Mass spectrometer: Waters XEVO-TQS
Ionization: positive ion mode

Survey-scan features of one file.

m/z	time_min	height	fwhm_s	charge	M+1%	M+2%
130.198	0.10	3.4e6	10	-	-	-
282.787	0.12	3.9e6	9	-	-	-
103.892	0.12	3.4e6	9	-	-	-
143.960	0.13	3.9e6	9	-	-	-
101.780	0.13	3.7e6	21	-	-	-
176.538	0.17	3.4e6	14	-	-	-
156.697	0.17	3.3e6	7	-	-	-
96.340	0.17	3.2e6	12	-	-	-
116.117	0.18	3.8e6	10	-	-	-
102.036	0.18	3.1e6	9	-	-	-
198.556	0.18	3.0e6	16	-	-	-
278.626	0.20	4.5e6	14	-	-	-
97.492	0.22	4.0e6	8	-	-	-
149.784	0.22	3.9e6	9	-	-	-
85.075	0.22	3.0e6	6	-	-	-
162.265	0.22	2.8e6	11	-	-	-
101.844	0.23	4.3e6	18	-	-	-
199.068	0.23	3.4e6	20	-	-	-
140.823	0.23	3.4e6	6	-	-	-
129.558	0.23	3.2e6	17	-	-	-
149.528	0.23	2.6e6	10	-	-	-
278.690	0.25	5.1e6	41	-	-	-
55.824	0.25	2.7e6	8	-	-	-
85.139	0.27	3.0e6	10	-	-	-
198.620	0.28	4.0e6	4	-	-	-
100.052	0.28	3.0e6	9	-	-	-
84.947	0.28	2.6e6	7	-	-	-
193.884	0.30	3.8e6	9	-	-	-
156.953	0.30	3.3e6	8	-	-	-
115.669	0.30	3.3e6	11	-	-	-
199.388	0.30	3.2e6	11	-	-	-
102.100	0.32	4.3e6	22	-	-	-
85.011	0.32	4.3e6	12	-	-	-
156.697	0.32	4.3e6	7	-	-	-
61.073	0.32	3.8e6	8	-	-	-
161.369	0.32	3.2e6	8	-	-	-
301.156	0.32	2.7e6	7	-	-	-
140.887	0.33	4.1e6	6	-	-	-
156.889	0.33	3.4e6	11	-	-	-
165.273	0.35	4.8e6	64	-	-	-
127.766	0.35	4.5e6	37	-	-	-
117.589	0.35	4.0e6	7	-	-	-
141.015	0.35	3.6e6	23	-	-	-
133.527	0.35	3.6e6	9	-	-	-
130.070	0.35	3.4e6	19	-	-	-
134.103	0.37	4.5e6	38	-	-	-
98.324	0.37	4.2e6	15	-	-	-
103.828	0.37	2.6e6	10	-	-	-
190.875	0.38	3.5e6	6	-	-	-
198.940	0.38	3.2e6	21	-	-	-
200.156	0.40	5.4e6	52	-	-	-
141.143	0.40	4.0e6	8	-	-	-
199.132	0.40	3.3e6	8	-	-	-
177.882	0.40	3.0e6	5	-	-	-
99.796	0.40	2.8e6	10	-	-	-
129.878	0.42	4.1e6	13	-	-	-
143.832	0.43	4.6e6	10	-	-	-
133.463	0.43	3.5e6	17	-	-	-
117.461	0.43	3.2e6	20	-	-	-
155.608	0.43	2.7e6	10	-	-	-
181.275	0.45	4.6e6	8	-	-	-
149.720	0.45	4.1e6	34	-	-	-
279.074	0.45	3.9e6	25	-	-	-
145.304	0.45	3.6e6	14	-	-	-
161.433	0.45	3.5e6	7	-	-	-
149.464	0.45	3.4e6	9	-	-	-
99.284	0.45	3.1e6	7	-	-	-
193.820	0.45	2.9e6	17	-	-	-
149.784	0.47	4.4e6	16	-	-	-
115.989	0.47	4.4e6	25	-	-	-
301.028	0.47	4.3e6	15	-	-	-
143.896	0.47	4.2e6	5	-	-	-
162.265	0.47	3.9e6	13	-	-	-
133.655	0.48	4.1e6	20	-	-	-
84.691	0.48	3.9e6	20	-	-	-
282.787	0.48	3.9e6	7	-	-	-
143.639	0.48	3.7e6	8	-	-	-
122.390	0.48	3.6e6	18	-	-	-
199.452	0.48	3.1e6	14	-	-	-
198.556	0.50	3.6e6	7	-	-	-
191.003	0.50	3.6e6	13	-	-	-
156.953	0.50	3.4e6	10	-	-	-
282.915	0.50	3.2e6	15	-	-	-
99.924	0.52	3.9e6	36	-	-	-
142.935	0.52	3.8e6	19	-	-	-
164.313	0.52	3.6e6	8	-	-	-
104.084	0.52	3.3e6	8	-	-	-
141.399	0.53	3.6e6	14	-	-	-
301.092	0.53	3.5e6	10	-	-	-
123.798	0.53	3.4e6	8	-	-	-
97.300	0.53	3.3e6	14	-	-	-
101.780	0.53	3.1e6	10	-	-	-
116.117	0.53	2.7e6	4	-	-	-
97.236	0.55	4.5e6	34	-	-	-
194.076	0.55	4.1e6	14	-	-	-
278.562	0.55	3.9e6	19	-	-	-
85.075	0.55	3.3e6	7	-	-	-
142.615	0.57	5.1e6	10	-	-	-
110.485	0.57	4.8e6	11	-	-	-
194.012	0.57	4.7e6	17	-	-	-
